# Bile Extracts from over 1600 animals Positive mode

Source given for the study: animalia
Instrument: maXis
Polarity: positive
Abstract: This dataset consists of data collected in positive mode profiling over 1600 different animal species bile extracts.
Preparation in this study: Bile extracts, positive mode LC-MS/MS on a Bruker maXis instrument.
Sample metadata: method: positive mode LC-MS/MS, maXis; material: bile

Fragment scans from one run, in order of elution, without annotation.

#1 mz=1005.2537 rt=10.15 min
s, 50-100%	1005.2487; 1003.2499

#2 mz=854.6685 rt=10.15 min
w, 0-15%	852.6534; 852.5974; 851.6980; 851.6161; 851.5696; 850.6658; 850.5594; 741.5360; 721.5444; 446.9026; 335.2325; 286.9040; 265.2638; 242.9180; 239.8776; 226.9502; 185.0689; 184.0776; 158.9634
s, 50-100%	854.6755

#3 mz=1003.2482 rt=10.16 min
w, 0-15%	866.6671; 864.6711; 447.1153; 445.1131; 431.0809; 430.0862; 429.0835; 374.0851; 373.0850; 372.1028; 371.1029; 361.0251; 360.0301; 359.0312; 358.0645; 357.0684; 356.0680; 355.0683; 301.0620; 300.0638; 299.0613; 285.0077; 239.0957; 226.9518; 225.0465; 223.0624; 167.0574
s, 50-100%	1003.2462

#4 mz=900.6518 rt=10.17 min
w, 0-15%	856.6094; 854.6378; 836.6206; 835.6458; 833.5742; 833.5266; 832.5601; 832.4493; 830.6571; 560.2622; 226.9491; 134.9996
m, 15-50%	834.6674
s, 50-100%	833.6663; 832.6678

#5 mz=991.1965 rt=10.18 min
w, 0-15%	988.9889; 856.6757; 855.5727; 851.6578; 851.5935; 850.6810; 834.6954; 378.9059; 158.9682
m, 15-50%	855.6681; 226.9541
s, 50-100%	991.1888; 989.2049; 854.6685

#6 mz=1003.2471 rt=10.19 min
w, 0-15%	864.6857; 446.1229; 445.1175; 431.0793; 430.0855; 429.0897; 374.0804; 373.0901; 372.1016; 371.1008; 361.0263; 360.0348; 359.0234; 358.0696; 357.0638; 356.0687; 355.0699; 301.0531; 300.0633; 299.0605; 297.0874; 285.0072; 239.0933; 225.0455; 224.0639; 223.0650; 167.0581
s, 50-100%	1003.2475

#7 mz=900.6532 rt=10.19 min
w, 0-15%	854.6530; 835.6834; 834.6653; 832.4786; 226.9491
m, 15-50%	833.6714
s, 50-100%	832.6659

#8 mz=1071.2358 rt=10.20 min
w, 0-15%	1068.2135; 1067.1998; 1008.2397; 1007.2493; 832.6541; 617.1378; 581.1185; 545.1057; 541.0203; 509.0891; 469.1001; 468.1085; 434.0759; 433.0761; 226.9465; 158.9660
m, 15-50%	1006.2578; 1005.2431; 1004.2513; 1003.2477; 616.1439; 615.1314; 543.1208; 508.0924; 507.0968; 467.1014
s, 50-100%	542.1227; 541.1192

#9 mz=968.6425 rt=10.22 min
w, 0-15%	839.6592; 835.5972; 834.6638; 834.5482; 833.5499; 832.4994; 832.3151; 504.1328; 498.9019; 430.9218; 362.9309; 359.0317; 357.0595; 301.0330; 294.9229; 282.2793; 226.9505; 167.0525
m, 15-50%	833.6727
s, 50-100%	832.6644

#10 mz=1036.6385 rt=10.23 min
w, 0-15%	857.6409; 856.6283; 854.5778; 835.6333; 834.6663; 834.5829; 832.5054; 591.5187; 556.8523; 489.8866; 430.9111; 422.8875; 420.8894; 362.9269; 294.9312; 276.9484; 224.9685; 216.9097; 200.9493; 193.1195; 167.0668; 158.9487
m, 15-50%	855.6498; 854.6506; 226.9474
s, 50-100%	833.6693; 832.6674

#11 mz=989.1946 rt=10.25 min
w, 0-15%	862.6669; 856.6691; 856.6121; 856.4932; 855.6767; 855.5941; 854.6702; 854.5424; 851.6591; 850.6924; 850.6049; 849.6666; 848.6718; 848.6288; 475.0007; 429.0765; 420.8838; 416.0272; 359.0435; 356.0736; 301.0521; 300.0685; 299.0625; 226.9489; 224.0609; 223.0621; 167.0572
s, 50-100%	989.1931

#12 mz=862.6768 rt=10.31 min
w, 0-15%	860.6523; 859.6717; 859.5729; 858.6669; 792.5095; 726.5170; 710.9323; 589.8393; 540.9702; 420.8507; 362.9305; 326.9078; 314.2480; 216.9276; 200.9574; 173.1544; 158.9664
m, 15-50%	226.9488
s, 50-100%	862.6724

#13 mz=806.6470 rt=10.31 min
w, 0-15%	804.2723; 772.6091; 630.6095; 498.8734; 462.2090; 444.3131; 430.9058; 373.2108; 349.8593; 337.0851; 327.9110; 297.1704; 270.9531; 265.2750; 264.2148; 252.2658; 236.2373; 216.9267; 200.9537; 161.1313; 158.9673; 135.0000; 100.1144
m, 15-50%	226.9500; 184.0709
s, 50-100%	806.6520; 264.2638

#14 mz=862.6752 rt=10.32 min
w, 0-15%	860.6608; 859.6923; 858.6647; 818.5920; 792.6117; 727.5150; 655.5175; 617.5000; 556.8391; 471.3961; 461.3493; 336.9250; 325.2235; 306.1982; 270.9721; 226.9433; 226.8383; 203.1762; 200.9446; 158.9733
s, 50-100%	862.6765

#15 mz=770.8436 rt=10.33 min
w, 0-15%	705.5912; 701.5121; 700.4851; 569.4588; 430.9155; 359.1691; 328.9694; 294.9368; 294.9035; 233.1901; 228.9521; 227.9386; 173.1396
m, 15-50%	362.9269; 158.9617
s, 50-100%	226.9500

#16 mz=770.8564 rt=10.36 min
w, 0-15%	704.6051; 700.4852; 569.4551; 430.9064; 363.9198; 362.9223; 294.9413; 266.2421; 242.9465; 227.9526; 226.8978; 216.9277; 189.0600; 135.0086; 124.9356; 107.9627; 101.0726; 95.0818
m, 15-50%	158.9642
s, 50-100%	226.9519

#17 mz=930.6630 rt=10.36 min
w, 0-15%	929.0932; 866.6523; 865.6606; 864.6212; 863.5739; 863.5351; 863.3206; 862.4560; 860.6534; 726.5140; 556.8829; 456.8462; 430.9082; 420.8972; 362.9315; 326.9074; 309.2779; 294.9424; 165.0622; 158.9694; 158.9546; 158.9181; 104.9958
m, 15-50%	864.6850; 226.9536
s, 50-100%	863.6790; 862.6757

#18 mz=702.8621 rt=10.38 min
w, 0-15%	430.9161; 362.9183; 362.8258; 294.9371; 227.9610; 226.8901; 215.0162; 200.9467; 184.0693; 158.9361; 147.1216; 146.9813; 124.9341
m, 15-50%	158.9637
s, 50-100%	226.9497

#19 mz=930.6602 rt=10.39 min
w, 0-15%	929.1059; 884.6406; 865.7231; 865.6532; 862.5114; 862.4581; 861.5629; 793.4915; 727.4882; 660.5388; 660.4542; 557.8616; 527.4684; 430.9012; 422.8802; 362.9087; 352.8766; 272.9805; 270.9745; 216.9197; 200.9535; 161.0234; 158.9619
m, 15-50%	864.6635; 863.6025; 226.9533
s, 50-100%	863.6650; 862.6687

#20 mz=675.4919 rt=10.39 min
w, 0-15%	673.5743; 672.5378; 404.9712; 336.9241; 308.1524; 264.9570; 236.2413; 226.9483; 184.0718; 135.0046
m, 15-50%	675.4900; 200.9522
s, 50-100%	307.1485

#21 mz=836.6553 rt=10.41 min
w, 0-15%	834.6637; 833.6127; 833.4903; 833.4047; 704.6196; 701.5110; 642.5919; 630.6191; 498.9003; 484.2825; 430.9105; 430.8474; 424.9059; 362.9240; 329.1317; 300.2567; 294.9397; 282.2857; 278.2686; 264.2683; 264.2159; 227.9388; 222.0480; 158.9582
m, 15-50%	833.6718; 832.6540; 226.9499
s, 50-100%	836.6562

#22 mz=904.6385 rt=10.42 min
w, 0-15%	839.6665; 838.4979; 836.5336; 836.4746; 834.6609; 834.5033; 833.5758; 697.5070; 566.9069; 498.9200; 498.8870; 362.8595; 329.1370; 272.0285; 226.9042; 165.0213; 158.9603; 146.9769; 104.9908
m, 15-50%	838.6741; 837.6612; 833.6602; 832.6616; 430.9135; 362.9128; 294.9363
s, 50-100%	836.6552; 226.9495

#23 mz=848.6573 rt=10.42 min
w, 0-15%	846.5180; 844.6503; 782.4424; 666.6341; 666.5563; 663.5116; 577.2772; 557.3768; 425.2358; 300.0462; 270.9623; 218.0540; 216.9203; 200.9539; 158.9652
m, 15-50%	846.6807; 226.9477
s, 50-100%	848.6583

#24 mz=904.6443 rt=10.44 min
w, 0-15%	858.6409; 839.6838; 839.6110; 838.5369; 837.9000; 837.5462; 836.4432; 835.6725; 834.7509; 834.6696; 834.5043; 832.6461; 700.4932; 566.8871; 498.8799; 430.8552; 329.1369; 294.9410; 227.9534; 216.9191; 158.9624
m, 15-50%	838.6630; 833.6605; 430.9087; 362.9204
s, 50-100%	837.6615; 836.6653; 226.9525

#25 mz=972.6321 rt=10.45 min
w, 0-15%	849.6594; 841.4992; 839.6947; 839.6467; 837.5296; 836.4890; 836.3076; 835.6577; 834.6532; 833.6600; 832.6456; 700.5433; 700.4468; 697.4602; 566.8958; 498.9033; 498.8520; 362.8795; 294.9372; 227.9635; 226.9031; 200.9496
m, 15-50%	838.6622; 430.9107; 362.9163; 226.9523
s, 50-100%	837.6681; 836.6588

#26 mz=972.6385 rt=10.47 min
w, 0-15%	881.6746; 839.6569; 836.4497; 835.6973; 835.6157; 835.5500; 834.6898; 834.6389; 833.6620; 833.5983; 832.6844; 832.6552; 832.5626; 704.5739; 605.3738; 566.9053; 498.8856; 430.9109; 430.8605; 329.1323; 294.9357; 146.9640
m, 15-50%	838.6701; 837.6542; 836.5407; 362.9256
s, 50-100%	836.6636; 226.9501

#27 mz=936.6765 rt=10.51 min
w, 0-15%	869.5411; 868.5312; 866.6273; 865.7314; 864.6702; 821.5190; 541.0973; 456.8496; 420.8932; 336.9200; 323.1635; 294.9457; 254.9960; 216.9296; 200.9522; 158.9628; 111.1061
m, 15-50%	870.6841; 869.6760; 362.9245; 226.9515
s, 50-100%	868.6871

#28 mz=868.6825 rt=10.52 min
w, 0-15%	867.1685; 867.1290; 866.6728; 864.6880; 692.6295; 688.6093; 498.9036; 430.9084; 362.9251; 342.9510; 294.9430; 256.9590; 243.9179; 200.9546; 184.0713; 184.0481; 158.9582; 135.0023
m, 15-50%	226.9501
s, 50-100%	868.6837

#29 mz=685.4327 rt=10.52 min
w, 0-15%	683.4946; 617.4975; 429.0901; 359.0388; 319.1770; 318.1785; 276.9525; 239.0994; 236.2361; 226.9522; 216.9222
m, 15-50%	683.5767
s, 50-100%	685.4314

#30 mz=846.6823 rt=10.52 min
w, 0-15%	844.5303; 844.4594; 843.5195; 843.3960; 684.6163; 666.6386; 666.5944; 645.5325; 642.5895; 630.6490; 596.4407; 362.9126; 356.3339; 356.0748; 312.0491; 301.2009; 300.2803; 296.2996; 283.2773; 282.2726; 265.2605; 256.9486; 226.8523; 200.9250; 158.9652
m, 15-50%	667.6387; 226.9499
s, 50-100%	846.6810

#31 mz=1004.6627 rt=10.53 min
w, 0-15%	987.7072; 870.6899; 870.6414; 869.5106; 868.5134; 865.6830; 864.6885; 837.6439; 800.5281; 566.8488; 462.8722; 431.9251; 430.9151; 294.9431; 270.9653; 216.9187; 200.9543
m, 15-50%	868.5781; 362.9278; 226.9520; 158.9629
s, 50-100%	869.6934; 868.6912

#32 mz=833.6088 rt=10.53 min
w, 0-15%	831.5253; 830.3132; 700.4693; 653.4747; 652.6112; 484.3085; 430.3090; 362.9254; 354.8938; 336.9227; 329.1311; 285.9170; 253.0736; 158.9602; 121.1016
m, 15-50%	226.9505
s, 50-100%	833.6031

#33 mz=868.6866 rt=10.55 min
w, 0-15%	866.8137; 865.7321; 865.6439; 865.5780; 864.6799; 854.6829; 811.4758; 752.4474; 690.5945; 617.4210; 462.8786; 422.8765; 362.9151; 336.9265; 299.1683; 298.0222; 227.9480; 226.9525; 216.9261; 200.9432; 184.0693; 158.9554; 123.0916
s, 50-100%	868.6841

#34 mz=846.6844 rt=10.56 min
w, 0-15%	844.6188; 844.5509; 844.5205; 843.5228; 843.4619; 686.6602; 684.6487; 684.6200; 667.6566; 648.6323; 648.5803; 632.6254; 384.3604; 363.3245; 328.3004; 319.3004; 303.9681; 300.2922; 283.2742; 282.2756; 265.2426; 175.0327; 158.9679; 158.9127
m, 15-50%	666.6239; 226.9499; 200.9515
s, 50-100%	846.6759

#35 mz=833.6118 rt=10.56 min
w, 0-15%	700.4832; 698.4705; 560.2565; 430.9080; 422.8883; 362.9315; 362.9103; 294.9354; 261.1073; 252.2527; 218.9172; 216.9075; 200.9567; 184.0785; 158.9684; 135.0018
m, 15-50%	226.9481
s, 50-100%	833.6094

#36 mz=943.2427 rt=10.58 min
w, 0-15%	879.6946; 878.7115; 876.6748; 871.6945; 809.4041; 808.4966; 807.6546; 433.0854; 431.0839; 373.0938; 371.0997; 361.0192; 360.0249; 359.0056; 357.0619; 356.0652; 355.0609; 343.0104; 301.0505; 299.0677; 286.0133; 239.0811; 238.0794; 237.0798; 224.0596; 168.0652
m, 15-50%	226.9459
s, 50-100%	943.2429

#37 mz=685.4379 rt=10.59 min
w, 0-15%	683.6071; 683.5293; 683.4423; 617.5631; 616.5609; 236.2423; 226.9520; 218.9230; 135.0072
m, 15-50%	318.1695
s, 50-100%	685.4301

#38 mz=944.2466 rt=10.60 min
w, 0-15%	880.6570; 879.7280; 877.7026; 809.4626; 808.4873; 808.2412; 807.6273; 806.6337; 431.0850; 430.9106; 404.9181; 375.0906; 360.0531; 359.0359; 357.0701; 356.0687; 284.9186; 240.0675; 239.0742; 237.0804; 226.9400; 223.0553; 200.9493; 169.0570; 167.0418; 158.9591
m, 15-50%	878.7086
s, 50-100%	944.2429

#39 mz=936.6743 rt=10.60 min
w, 0-15%	890.6696; 873.7676; 871.7007; 870.7059; 870.6544; 870.5986; 869.5627; 868.5111; 866.6475; 552.3080; 430.9093; 373.0818; 371.1010; 362.9301; 359.0362; 356.0685; 355.0669; 311.0983; 299.0552; 294.9391; 285.0109; 270.9774; 237.0811; 223.0604; 158.9588
m, 15-50%	226.9498
s, 50-100%	869.6953; 868.6859

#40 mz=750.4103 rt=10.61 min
w, 0-15%	750.4067; 713.4010; 711.2783; 711.2233; 710.2551; 710.1776; 709.2054; 695.3315; 693.3438; 681.6211; 681.5460; 680.5904; 653.3484; 616.5663; 545.2443; 272.9572; 270.9774; 226.9516; 226.9155; 200.9578; 184.0733; 181.0771; 158.9703; 135.0020
m, 15-50%	712.3754; 710.3774
s, 50-100%	711.3785; 709.3815

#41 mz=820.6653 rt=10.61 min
w, 0-15%	685.4657; 681.6033; 570.4629; 563.0419; 559.5197; 489.0579; 489.0081; 476.0095; 475.9710; 430.0803; 420.9779; 418.9978; 359.0248; 356.0705; 282.2646; 264.2688; 239.1005; 239.0747; 226.9496; 225.0439; 221.0853; 216.9269; 200.9492; 167.0558; 134.9966; 124.9976
m, 15-50%	355.0625
s, 50-100%	820.6682

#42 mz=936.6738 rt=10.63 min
w, 0-15%	932.1296; 871.7370; 871.6950; 871.6292; 871.5358; 870.6812; 870.4979; 868.5010; 864.6772; 596.7719; 430.9143; 429.0771; 373.0796; 371.1022; 363.0005; 362.9256; 358.9545; 355.0721; 299.0614; 295.9112; 294.9400; 237.0809; 226.9199; 216.9217; 167.0550
m, 15-50%	869.6893; 226.9538
s, 50-100%	868.6865

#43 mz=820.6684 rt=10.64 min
w, 0-15%	817.6104; 682.5314; 681.5787; 489.0421; 475.0024; 430.1151; 429.0807; 419.0005; 404.9800; 373.0742; 361.0161; 360.0266; 359.0276; 356.0583; 355.0714; 303.0180; 299.0685; 299.0425; 284.9911; 265.2720; 264.2513; 239.0887; 226.9520; 226.0447; 221.0940; 184.0733; 167.0551
s, 50-100%	820.6693

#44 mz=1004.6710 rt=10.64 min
w, 0-15%	890.6699; 871.7262; 871.6852; 870.6105; 870.4646; 869.5663; 869.5005; 868.5215; 851.6779; 837.6368; 836.6691; 532.8613; 498.9066; 449.0307; 431.9181; 430.9130; 406.9272; 362.9208; 241.9054; 226.9516; 216.9189; 158.9502; 134.9990
m, 15-50%	870.6876
s, 50-100%	869.6961; 868.6888

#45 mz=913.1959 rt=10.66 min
w, 0-15%	848.6575; 847.6718; 846.6157; 846.4779; 845.5466; 844.5423; 643.5742; 432.0761; 430.9233; 373.0895; 371.1008; 359.0242; 357.0652; 356.0725; 355.0653; 336.9376; 301.0528; 299.0604; 294.9289; 286.0099; 285.0110; 225.0439; 200.9531; 158.9661
m, 15-50%	846.6858; 843.5302; 226.9487
s, 50-100%	913.1924

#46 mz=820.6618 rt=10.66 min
w, 0-15%	741.5722; 680.6118; 680.4706; 534.9714; 492.9993; 489.0344; 476.9978; 475.0100; 419.9874; 411.1268; 363.9149; 360.0297; 359.0213; 355.0839; 311.9270; 299.0569; 287.0221; 285.0080; 264.2449; 243.9214; 239.0957; 226.9506; 226.9134; 200.9545; 184.0726; 158.9648; 147.0640
s, 50-100%	820.6702

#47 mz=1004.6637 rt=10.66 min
w, 0-15%	1003.1129; 980.6046; 890.6781; 878.7591; 871.6879; 870.6221; 869.5418; 868.5143; 846.6334; 600.8645; 566.9095; 498.8640; 430.9055; 404.9257; 362.9326; 336.9162; 294.9242; 284.9199; 226.9480; 218.9359; 200.9522; 158.9622
m, 15-50%	870.6926
s, 50-100%	869.6860; 868.6869

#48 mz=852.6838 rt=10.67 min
w, 0-15%	850.5969; 849.5934; 848.6590; 676.6730; 503.4451; 490.9453; 489.2917; 447.8993; 446.9146; 442.7744; 430.9109; 420.0221; 379.8981; 378.9062; 362.9095; 312.0376; 310.8999; 282.2766; 261.2553; 184.0727; 158.9661
m, 15-50%	850.6616; 226.9515
s, 50-100%	852.6908

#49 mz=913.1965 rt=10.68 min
w, 0-15%	848.6659; 847.6709; 846.6161; 846.5347; 844.5686; 843.4722; 642.5842; 430.9196; 373.1061; 372.1066; 363.9181; 360.0247; 359.0088; 358.0658; 357.0577; 301.0657; 299.0609; 299.0353; 299.0116; 285.0140; 225.0428; 223.0593; 200.9471; 158.9636
m, 15-50%	846.6807; 843.5395; 226.9491
s, 50-100%	913.2017

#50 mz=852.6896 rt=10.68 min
w, 0-15%	849.6968; 849.6432; 848.6735; 787.6069; 404.9138; 378.9169; 312.0302; 306.9349; 264.2713; 243.9081; 232.9198; 228.9483; 228.0319; 226.9527; 200.9469; 184.0727; 158.9632
m, 15-50%	850.6475
s, 50-100%	852.6865

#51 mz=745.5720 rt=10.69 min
w, 0-15%	743.5766; 743.5338; 709.3637; 680.5540; 378.2036; 362.9213; 359.2151; 336.9072; 305.2509; 226.9449; 158.9589; 135.0099
m, 15-50%	745.5750; 378.2352; 270.9786; 200.9516
s, 50-100%	377.2247
